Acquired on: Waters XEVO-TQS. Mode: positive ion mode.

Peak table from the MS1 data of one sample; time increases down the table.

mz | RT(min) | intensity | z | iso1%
350.702 | 18.26 | 1.1e7 | - | -
240.693 | 18.26 | 1.1e7 | - | -
269.637 | 18.26 | 1.0e7 | - | -
63.110 | 18.26 | 1.0e7 | - | -
241.270 | 18.26 | 1.0e7 | - | -
244.728 | 18.26 | 9.8e6 | - | -
240.629 | 18.26 | 9.8e6 | - | -
351.342 | 18.26 | 9.8e6 | - | -
62.662 | 18.26 | 9.7e6 | - | -
241.014 | 18.26 | 9.5e6 | - | -
228.975 | 18.26 | 9.2e6 | - | -
336.999 | 18.26 | 9.0e6 | - | -
135.351 | 18.26 | 8.9e6 | - | -
404.934 | 18.26 | 8.4e6 | - | -
241.334 | 18.26 | 8.3e6 | - | -
77.008 | 18.26 | 8.1e6 | - | -
404.742 | 18.26 | 8.1e6 | - | -
229.295 | 18.26 | 8.0e6 | - | -
404.870 | 18.26 | 8.0e6 | - | -
270.149 | 18.26 | 7.1e6 | - | -
531.066 | 18.28 | 2.3e7 | - | -
433.299 | 18.28 | 2.2e7 | - | -
514.868 | 18.28 | 2.2e7 | - | -
449.241 | 18.28 | 2.1e7 | - | -
432.530 | 18.28 | 2.1e7 | - | -
135.031 | 18.28 | 2.0e7 | - | -
449.049 | 18.28 | 2.0e7 | - | -
449.177 | 18.28 | 1.9e7 | - | -
530.874 | 18.28 | 1.8e7 | - | -
432.466 | 18.28 | 1.7e7 | - | -
135.159 | 18.28 | 1.6e7 | - | -
448.793 | 18.28 | 1.6e7 | - | -
515.316 | 18.28 | 1.6e7 | - | -
227.182 | 18.28 | 1.5e7 | - | -
299.220 | 18.28 | 1.4e7 | - | -
418.572 | 18.28 | 1.4e7 | - | -
227.054 | 18.28 | 1.4e7 | - | -
418.764 | 18.28 | 1.3e7 | - | -
299.028 | 18.28 | 1.3e7 | - | -
298.900 | 18.28 | 1.3e7 | - | -
298.644 | 18.28 | 1.3e7 | - | -
487.273 | 18.28 | 1.3e7 | - | -
418.636 | 18.28 | 1.3e7 | - | -
357.105 | 18.28 | 1.2e7 | - | -
530.682 | 18.28 | 1.1e7 | - | -
487.209 | 18.28 | 1.1e7 | - | -
299.284 | 18.28 | 1.1e7 | - | -
62.533 | 18.28 | 1.1e7 | - | -
284.877 | 18.28 | 1.1e7 | - | -
448.729 | 18.28 | 1.1e7 | - | -
500.462 | 18.28 | 1.1e7 | - | -
241.206 | 18.28 | 1.0e7 | - | -
472.931 | 18.28 | 9.4e6 | - | -
63.174 | 18.28 | 9.3e6 | - | -
515.444 | 18.28 | 9.2e6 | - | -
298.580 | 18.28 | 9.1e6 | - | -
433.491 | 18.28 | 9.0e6 | - | -
300.821 | 18.28 | 8.9e6 | - | -
228.911 | 18.28 | 8.7e6 | - | -
409.032 | 18.28 | 8.5e6 | - | -
229.103 | 18.28 | 8.3e6 | - | -
325.153 | 18.28 | 8.1e6 | - | -
228.783 | 18.28 | 7.8e6 | - | -
269.509 | 18.30 | 2.3e7 | - | -
135.223 | 18.30 | 1.5e7 | - | -
487.145 | 18.30 | 1.5e7 | - | -
134.582 | 18.30 | 1.4e7 | - | -
227.246 | 18.30 | 1.3e7 | - | -
226.862 | 18.30 | 1.3e7 | - | -
285.069 | 18.30 | 1.2e7 | - | -
515.380 | 18.30 | 1.2e7 | - | -
62.726 | 18.30 | 1.2e7 | - | -
298.836 | 18.30 | 1.2e7 | - | -
62.918 | 18.30 | 1.1e7 | - | -
391.104 | 18.30 | 1.1e7 | - | -
356.912 | 18.30 | 1.1e7 | - | -
357.041 | 18.30 | 1.1e7 | - | -
227.310 | 18.30 | 1.0e7 | - | -
229.039 | 18.30 | 1.0e7 | - | -
269.957 | 18.30 | 9.9e6 | - | -
486.633 | 18.30 | 9.0e6 | - | -
357.425 | 18.30 | 8.3e6 | - | -
531.450 | 18.31 | 1.8e7 | - | -
530.746 | 18.31 | 1.5e7 | - | -
226.670 | 18.31 | 1.3e7 | - | -
63.046 | 18.31 | 1.2e7 | - | -
753.223 | 18.31 | 1.0e7 | - | -
547.200 | 18.31 | 8.3e6 | - | -
390.720 | 18.31 | 7.8e6 | - | -
546.944 | 18.31 | 7.6e6 | - | -
547.264 | 18.31 | 7.3e6 | - | -
370.935 | 18.31 | 6.7e6 | - | -
226.798 | 18.33 | 1.3e7 | - | -
356.976 | 18.33 | 1.1e7 | - | -
390.848 | 18.33 | 1.1e7 | - | -
298.708 | 18.33 | 1.1e7 | - | -
62.854 | 18.33 | 1.0e7 | - | -
391.296 | 18.33 | 9.0e6 | - | -
226.542 | 18.33 | 8.3e6 | - | -
355.184 | 18.33 | 7.7e6 | - | -
